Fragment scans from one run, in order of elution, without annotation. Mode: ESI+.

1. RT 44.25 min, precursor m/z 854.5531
#Ion m/z	I
183.993	100
184.993	22
186.054	8
669.501	3
836.555	17

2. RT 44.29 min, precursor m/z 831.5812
#Ion m/z	I
171.099	5
175.170	5
183.975	66
184.956	9
186.124	4
203.110	10
219.130	100
220.201	62
221.092	16
281.024	5
355.216	5
387.231	6
483.183	5
645.887	5
646.643	15
655.546	4
659.472	9
690.615	12
701.441	6
730.450	4
744.133	16
757.421	8
770.588	11
771.580	34
772.640	17
796.869	4
813.615	36
814.433	7

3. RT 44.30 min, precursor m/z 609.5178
#Ion m/z	I
155.059	5
169.047	4
183.160	3
183.997	71
185.003	15
211.088	4
221.018	5
225.204	12
263.234	8
267.032	3
281.150	24
293.130	4
355.021	53
371.245	3
591.440	100

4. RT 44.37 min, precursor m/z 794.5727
#Ion m/z	I
575.573	17
576.565	30
577.487	100
578.252	4

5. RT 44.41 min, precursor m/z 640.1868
#Ion m/z	I
280.987	100
297.018	88
299.012	29
355.053	66
371.058	46
373.028	17
515.553	6
577.335	3
582.454	4
595.030	81
622.461	7

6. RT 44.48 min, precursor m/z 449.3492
#Ion m/z	I
85.095	38
99.073	26
100.126	11
141.067	94
142.080	76
143.148	26
148.993	6
289.103	34
290.107	96
291.138	100
307.214	9
308.173	31
309.143	44
313.305	12
431.400	10

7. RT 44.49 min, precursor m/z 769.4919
#Ion m/z	I
194.885	40
575.478	33
597.483	100
598.268	3
615.477	5
628.472	12
695.421	3
751.485	5

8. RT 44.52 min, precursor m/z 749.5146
#Ion m/z	I
183.995	100
185.050	7
364.328	9
365.270	4
386.289	5
390.323	4
496.349	9
497.447	10
563.689	4
564.635	19
575.827	3
577.544	15
608.580	11
623.700	3
651.631	4
690.454	8
691.473	9
731.536	19
732.346	4

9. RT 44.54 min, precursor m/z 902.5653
#Ion m/z	I
184.080	6
386.269	7
455.350	34
456.411	7
469.371	9
470.335	18
471.756	7
575.535	100
576.555	14
581.723	6
587.540	5
600.426	7
601.375	10
603.601	23
615.435	7
623.522	6
625.501	11
627.404	7
628.572	5
714.461	5
717.563	10
772.532	10
823.127	6
842.516	62
843.596	14
866.532	11
884.602	83
885.732	23

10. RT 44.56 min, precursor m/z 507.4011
#Ion m/z	I
123.082	4
153.142	5
171.052	5
199.054	5
253.055	14
293.159	5
335.311	5
353.204	4
377.340	4
378.215	4
387.133	5
395.340	4
403.404	4
418.390	7
419.410	4
444.256	6
446.442	8
447.472	10
448.286	42
449.300	6
462.382	40
463.126	4
477.355	4
489.354	100
490.316	25
491.099	11
491.963	6
495.391	5

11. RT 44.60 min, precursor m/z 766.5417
#Ion m/z	I
184.047	97
184.792	4
364.257	19
365.421	7
382.243	100
384.321	5
385.432	9
388.301	12
402.337	3
403.323	16
406.350	7
437.296	4
493.450	4
512.524	4
549.588	70
625.557	68
705.617	7
708.538	3
748.469	69
749.514	15

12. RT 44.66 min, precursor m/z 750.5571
#Ion m/z	I
184.016	25
185.045	3
478.347	8
479.344	16
496.366	71
497.329	100
498.100	5
692.493	4
733.569	7

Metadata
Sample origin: Mus musculus
Material: lung
Method: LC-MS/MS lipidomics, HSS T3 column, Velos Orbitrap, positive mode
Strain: C57BL/6J
Data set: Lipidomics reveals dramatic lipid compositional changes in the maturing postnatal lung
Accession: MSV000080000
